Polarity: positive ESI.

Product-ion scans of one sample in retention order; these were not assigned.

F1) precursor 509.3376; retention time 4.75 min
# above 33% of base peak
383.2458, 384.2535
# 8-33%
328.1910, 385.2557, 509.3365
# below 8%
168.1007, 219.1742, 507.3213

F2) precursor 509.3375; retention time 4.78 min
# above 33% of base peak
384.2537
# 8-33%
328.1917, 383.2455, 385.2572, 509.3376

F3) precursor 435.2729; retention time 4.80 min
# above 33% of base peak
215.0889, 435.2715
# 8-33%
216.0932, 217.1052

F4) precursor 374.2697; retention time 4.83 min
# above 33% of base peak
123.0432
# 8-33%
124.0501, 149.0611, 163.0765, 301.1817, 374.2668
# below 8%
95.0485, 107.0481, 154.1250, 159.0810

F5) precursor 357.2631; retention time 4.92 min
# above 33% of base peak
357.2611
# 8-33%
135.1157
# below 8%
91.0534, 109.1026, 119.0832, 121.0978, 137.0939, 137.1331, 145.1032, 147.1179, 161.1370, 195.1384, 282.2814

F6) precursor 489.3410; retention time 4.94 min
# above 33% of base peak
489.3395
# 8-33%
487.3369
# below 8%
95.0840, 107.0856, 203.1066

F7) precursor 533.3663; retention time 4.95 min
# above 33% of base peak
533.3676
# below 8%
203.1047

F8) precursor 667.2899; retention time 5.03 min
# above 33% of base peak
137.0595, 151.0387, 151.0753, 339.1221
# 8-33%
133.0683, 135.0436, 138.0613, 159.0810, 165.0913, 173.0971, 177.0903, 191.1097, 203.1080, 217.1240, 307.0981, 311.1287, 326.1170, 340.1363, 341.1751, 622.0261, 665.2812, 667.2966

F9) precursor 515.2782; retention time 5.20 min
# above 33% of base peak
413.2079, 415.2136, 417.2110
# 8-33%
185.0098, 203.0205, 213.0181, 399.1858, 411.1882, 414.2221, 416.2180, 431.2230, 432.2179, 433.2199, 449.2325
# below 8%
305.1117, 339.1582, 341.1811, 359.1783, 369.2034, 401.1896, 412.1832, 513.3490

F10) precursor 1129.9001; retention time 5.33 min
# above 33% of base peak
359.2947
# 8-33%
341.2844, 360.2981
# below 8%
323.2737

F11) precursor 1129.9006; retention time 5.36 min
# above 33% of base peak
359.2952
# 8-33%
341.2838, 360.2989
# below 8%
163.1477, 195.1391, 263.2020, 323.2736

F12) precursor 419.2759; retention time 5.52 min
# above 33% of base peak
277.0681, 417.2245, 419.2777
# 8-33%
129.0523
# below 8%
145.1029, 163.1469, 165.0563, 189.0905, 278.0711, 293.1369, 333.1614

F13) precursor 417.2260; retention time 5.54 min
# above 33% of base peak
129.0530, 277.0683, 417.2220
# 8-33%
120.0113, 278.0702, 293.1403, 357.1725, 393.1992
# below 8%
137.0593, 184.8874, 375.2160

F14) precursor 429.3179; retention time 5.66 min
# above 33% of base peak
429.3198
# 8-33%
165.0919
# below 8%
145.1009, 149.0974, 339.2282

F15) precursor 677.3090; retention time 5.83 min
# above 33% of base peak
349.1417, 351.1566, 677.3117
# 8-33%
159.0412, 213.0893, 350.1437, 352.1602
# below 8%
160.0452, 353.1644, 367.1500

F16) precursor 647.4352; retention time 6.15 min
# above 33% of base peak
647.4356
# 8-33%
347.1975
# below 8%
148.1157, 257.2457, 348.2050, 377.2002, 395.2215, 419.2217, 645.4003

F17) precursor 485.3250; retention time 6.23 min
# above 33% of base peak
485.3244
# below 8%
163.1471, 225.0633, 357.2747, 397.2762, 482.3645

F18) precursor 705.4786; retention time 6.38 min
# above 33% of base peak
705.4764
# 8-33%
644.0113

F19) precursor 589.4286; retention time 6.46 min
# above 33% of base peak
589.4290
# 8-33%
334.2417, 558.0236, 586.0468, 587.4282
# below 8%
123.0830, 144.9353, 323.1969, 352.2502, 475.9857, 519.2615, 559.0202, 587.2863

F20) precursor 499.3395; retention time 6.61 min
# above 33% of base peak
499.3399
# 8-33%
497.2445
# below 8%
357.2833, 397.2775, 441.1755

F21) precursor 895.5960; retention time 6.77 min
# above 33% of base peak
895.5986
# below 8%
570.8694

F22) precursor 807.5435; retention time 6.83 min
# above 33% of base peak
807.5432
# below 8%
184.0737, 357.2788, 637.2987, 659.2917, 660.2888, 727.2022, 728.1974, 729.2110, 730.2047, 747.2186, 749.2172, 805.0173, 805.5195

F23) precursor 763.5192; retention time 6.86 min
# above 33% of base peak
763.5182
# below 8%
124.0894, 148.0034, 297.2325, 309.2589, 337.2516, 339.2681, 355.2604, 464.2789, 465.2843, 739.2645, 760.4754, 760.9847, 761.4781

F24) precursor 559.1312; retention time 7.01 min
# above 33% of base peak
559.1310
# below 8%
75.0433, 207.0342, 208.0363, 223.0611, 225.0404, 225.0639, 227.0368, 301.2071, 337.2320, 355.0676, 356.0650, 357.0712, 357.1560, 358.0626, 557.3056

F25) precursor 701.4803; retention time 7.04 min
# above 33% of base peak
701.4806

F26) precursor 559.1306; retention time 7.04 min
# above 33% of base peak
559.1292
# below 8%
133.1050, 299.0612, 557.2430, 557.3299

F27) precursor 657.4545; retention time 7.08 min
# above 33% of base peak
657.4540
# below 8%
336.1752, 519.2703, 654.5938, 654.7363, 655.4629

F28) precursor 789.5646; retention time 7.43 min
# above 33% of base peak
789.5627
# 8-33%
357.2792, 397.2749
# below 8%
184.0734, 358.2798, 413.1897, 415.2852, 430.2020, 486.2667, 487.2632, 502.2516, 504.2765, 787.4722, 787.5537

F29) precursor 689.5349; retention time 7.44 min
# above 33% of base peak
279.2312, 357.2813, 687.4991
# 8-33%
261.2175, 280.2398, 297.2422, 339.2667, 358.2803, 686.4266
# below 8%
109.1050, 121.0993, 133.0997, 147.1189, 149.1361, 165.1261, 181.1595, 247.1692, 261.1852, 309.2607, 311.2730, 321.2607, 519.2715

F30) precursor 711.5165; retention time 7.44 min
# above 33% of base peak
711.5179
# 8-33%
337.2333, 709.5048
# below 8%
304.8362, 338.2383

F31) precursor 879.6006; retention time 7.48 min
# above 33% of base peak
879.5999
# below 8%
877.5179, 877.5886

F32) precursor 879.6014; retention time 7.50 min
# above 33% of base peak
879.6012
# below 8%
284.8122, 877.5792, 877.8262

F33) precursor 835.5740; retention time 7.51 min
# above 33% of base peak
835.5745
# below 8%
184.0746, 311.2994, 312.3001, 357.2807

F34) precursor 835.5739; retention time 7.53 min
# above 33% of base peak
835.5734
# below 8%
184.0736, 185.0756, 357.2744, 833.5537

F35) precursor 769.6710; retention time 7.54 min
# above 33% of base peak
311.2943, 769.6752
# 8-33%
179.0015, 194.9966, 213.0047, 214.9871, 228.9984, 312.2993, 357.2796, 488.2857
# below 8%
133.0871, 148.0057, 164.9871, 180.9892, 196.9786, 197.0128, 249.0788, 371.1679, 466.3032

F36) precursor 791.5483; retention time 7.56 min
# above 33% of base peak
791.5469
# below 8%
184.0741, 311.2983, 357.2732, 358.2853, 486.2679, 789.5510

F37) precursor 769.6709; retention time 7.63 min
# above 33% of base peak
357.2783, 769.6719
# 8-33%
178.9989, 180.9811, 194.9956, 197.0096, 358.2820
# below 8%
148.0017, 163.1483, 210.9877, 217.2007, 229.0015, 249.0803, 267.0882, 321.2591, 339.2691, 340.2717, 436.2792, 488.2863, 686.9459, 714.5543, 766.5014

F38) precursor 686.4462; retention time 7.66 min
# above 33% of base peak
686.4453
# below 8%
97.0999, 105.0694, 209.0757, 310.2340, 323.2207, 329.2411, 353.2830, 354.2831, 359.2467, 648.6232, 651.4320, 683.3847, 683.5039, 683.6133, 684.5186, 684.5938

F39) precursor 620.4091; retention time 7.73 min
# above 33% of base peak
477.9886, 540.0056
# 8-33%
331.9540, 351.9605, 393.9698, 413.9784, 415.9731, 455.9870, 475.9937, 541.0084, 558.0151, 620.4107
# below 8%
269.9368, 289.9433, 290.9269, 291.9390, 329.9578, 373.9622, 395.9670, 457.9841

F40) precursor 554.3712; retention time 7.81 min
# above 33% of base peak
551.6314, 554.3699
# 8-33%
142.9378, 550.6333, 552.6302
# below 8%
267.0019, 298.3444

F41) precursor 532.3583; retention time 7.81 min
# above 33% of base peak
532.3577
# below 8%
142.9404, 282.2806, 363.1697, 529.2878

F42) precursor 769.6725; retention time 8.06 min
# above 33% of base peak
769.6710
# 8-33%
164.9836, 179.0002, 179.9995, 194.9950, 198.9930, 213.0054
# below 8%
142.9410, 148.0035, 180.9814, 196.9928, 197.0117, 210.9929, 231.0044, 249.0785, 281.1064, 435.2760, 449.2839, 450.2926, 488.2797, 559.5132, 766.6224

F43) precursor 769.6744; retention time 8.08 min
# above 33% of base peak
769.6719
# 8-33%
148.0039, 164.9868, 179.0007, 179.9996, 180.9808, 194.9969, 197.0115, 210.9904, 213.0033, 214.9861, 229.0000, 435.2729, 488.2952
# below 8%
196.9747, 230.0022, 267.0921, 281.1081, 283.0850, 358.2839, 449.2957, 489.2813

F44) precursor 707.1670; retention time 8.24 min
# above 33% of base peak
707.1678
# below 8%
158.0808, 223.0650, 224.0638, 225.0548, 281.0529, 282.0520, 283.0500, 286.0075, 299.0580, 300.0602, 301.0582, 337.2494, 341.0149, 355.0723, 356.0675, 357.0684, 358.0681, 359.0320, 361.0231, 371.1004, 431.0883

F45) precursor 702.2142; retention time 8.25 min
# above 33% of base peak
223.0631, 355.0696
# 8-33%
149.0445, 225.0440, 266.9982, 281.0509, 285.0103, 299.0630, 300.0605, 341.0195, 356.0698, 357.0675, 359.0262, 360.0278, 361.0239, 371.1021, 372.1040, 429.0882, 430.0901
# below 8%
207.0336, 224.0671, 301.0623

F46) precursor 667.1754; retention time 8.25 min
# above 33% of base peak
225.0423, 311.2954, 341.0177, 355.0705, 356.0719, 359.0280, 360.0279, 429.0882, 496.2683
# 8-33%
91.0574, 147.0648, 149.0439, 207.0334, 221.0847, 239.0939, 240.0959, 266.9984, 280.2682, 281.0521, 285.0132, 342.0153, 343.0102

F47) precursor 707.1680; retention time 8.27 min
# above 33% of base peak
707.1687
# below 8%
73.0467, 223.0666, 225.0597, 227.0381, 266.9965, 281.0505, 299.0637, 301.0575, 355.0682, 356.0723, 357.0664, 358.0727, 359.0318, 361.0342, 373.0932, 374.1003, 427.3226, 428.2798, 431.0844, 704.4601, 705.5281

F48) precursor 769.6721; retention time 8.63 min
# above 33% of base peak
769.6716
# 8-33%
179.0010, 180.9793, 194.9947, 197.0122, 198.9916, 213.0029, 214.9882, 229.0013, 435.2787
# below 8%
164.9853, 210.9902, 214.0065, 247.0139, 249.0813, 263.0923, 267.0904, 283.0875, 357.2777, 449.2930, 488.2793, 731.4699

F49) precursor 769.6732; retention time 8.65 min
# above 33% of base peak
179.0016, 194.9959, 769.6723
# 8-33%
164.9859, 180.9811, 197.0112, 198.9922, 213.0064, 214.9860, 229.0019, 281.1030, 435.2766, 488.2798
# below 8%
195.9958, 196.9743, 198.0099, 210.9922, 247.0128, 249.0790, 267.0868, 450.2913, 451.2737

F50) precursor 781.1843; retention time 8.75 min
# above 33% of base peak
781.1857
# 8-33%
355.0677, 356.0695, 357.0657
# below 8%
148.0022, 223.0591, 224.0623, 281.0479, 282.0516, 286.0130, 299.0641, 300.0576, 358.0682, 359.0260, 360.0306, 361.0255, 371.1018, 373.1007, 429.0856, 431.0859, 502.2642, 504.2726

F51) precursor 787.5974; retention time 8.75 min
# above 33% of base peak
187.0362, 784.1867, 785.1851
# 8-33%
148.0042, 357.2750, 486.2659, 502.2619, 503.2585, 787.5952
# below 8%
142.9371, 377.2430, 487.2602, 504.2673, 784.5153, 785.5213, 785.6102

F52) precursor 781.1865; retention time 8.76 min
# above 33% of base peak
781.1856
# 8-33%
355.0695, 357.0667
# below 8%
148.0051, 223.0639, 281.0504, 283.0494, 285.0114, 287.0068, 299.0630, 300.0591, 301.0598, 342.0191, 356.0693, 358.0682, 359.0302, 361.0280, 371.0993, 372.1014, 373.1001, 430.0889, 502.2587

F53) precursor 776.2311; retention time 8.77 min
# above 33% of base peak
281.0516, 355.0699, 356.0703, 359.0290, 371.1012
# 8-33%
223.0637, 225.0470, 266.9999, 285.0094, 299.0616, 300.0607, 341.0196, 357.0691, 372.1011, 373.0981, 429.0890, 431.0913, 445.1186
# below 8%
73.0469, 149.0439, 342.0187, 430.0881

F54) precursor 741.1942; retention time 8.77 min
# above 33% of base peak
147.0650, 149.0457, 281.0512, 299.0612, 359.0262
# 8-33%
167.0553, 207.0311, 221.0836, 225.0432, 239.0936, 282.0541, 300.0605, 301.0562, 326.9690, 341.0154, 342.0136, 344.9769, 355.0689, 360.0270, 415.0392, 416.0351, 429.0892

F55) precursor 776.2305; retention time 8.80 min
# above 33% of base peak
299.0634, 355.0708, 356.0703, 359.0263
# 8-33%
149.0442, 181.0010, 223.0621, 224.0674, 266.9972, 281.0512, 285.0101, 297.0818, 300.0715, 341.0162, 357.0672, 360.0308, 371.1033, 372.1024, 373.0956, 429.0899, 772.6824, 773.6602

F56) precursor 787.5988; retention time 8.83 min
# above 33% of base peak
187.0374, 787.5984
# 8-33%
148.0031, 486.2597, 502.2646, 503.2666, 504.2730, 784.1824, 785.1716, 785.5707
# below 8%
188.0389, 357.2833, 487.2714, 623.5580, 624.5602, 784.5106

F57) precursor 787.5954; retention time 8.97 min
# above 33% of base peak
187.0365, 787.5970
# 8-33%
148.0046, 188.0405, 205.0502, 486.2652, 502.2620, 503.2633, 623.5512
# below 8%
284.8108, 310.1300, 377.2449, 413.1980, 487.2655, 488.2527, 504.2693, 505.2850, 525.3704, 532.3641, 624.5585, 784.1756, 785.5009

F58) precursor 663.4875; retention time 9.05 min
# above 33% of base peak
663.4882
# 8-33%
280.2628, 421.2683, 439.1997, 495.2667, 551.3289, 607.3899
# below 8%
311.2903, 383.1407, 440.2043, 496.2695, 552.3205, 552.3444, 576.4637, 577.4654, 608.3925, 646.4749, 649.6010, 660.5185, 660.5571, 661.3842, 661.4423

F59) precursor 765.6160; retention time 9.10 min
# above 33% of base peak
167.0701, 179.0013, 194.9970, 197.0111, 213.0100, 229.0018, 765.6270
# 8-33%
148.0009, 163.1466, 164.9855, 189.1622, 195.9968, 198.9882, 210.9944, 249.0775, 267.0880, 309.2554, 355.2624, 435.2782, 464.2821, 480.2696, 488.2802

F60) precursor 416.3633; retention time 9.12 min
# above 33% of base peak
151.0753
# 8-33%
150.0677, 152.0792, 177.0912, 191.1073, 416.3651
# below 8%
164.0831

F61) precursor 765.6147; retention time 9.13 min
# above 33% of base peak
167.0698, 179.0013, 194.9957, 197.0119, 228.9994
# 8-33%
123.1197, 161.1312, 164.9854, 179.9996, 180.9811, 198.9912, 213.0043, 214.9883, 217.1959, 249.0799, 407.3712, 435.2731, 449.2918, 464.2838, 480.2838, 488.2715, 765.6096

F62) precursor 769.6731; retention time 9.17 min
# above 33% of base peak
769.6700
# 8-33%
164.9849, 167.0693, 179.0014, 180.9809, 194.9954, 197.0095, 210.9924, 213.0072, 229.0013, 281.1064
# below 8%
180.0013, 196.9743, 198.9903, 211.9882, 214.9882, 231.0027, 249.0768, 267.0900, 283.0945, 435.2771, 449.2930

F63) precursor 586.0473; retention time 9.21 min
# above 33% of base peak
558.0150, 586.0430
# 8-33%
334.2397, 475.9861, 559.0164
# below 8%
373.9621, 393.9726, 455.9842, 583.2981
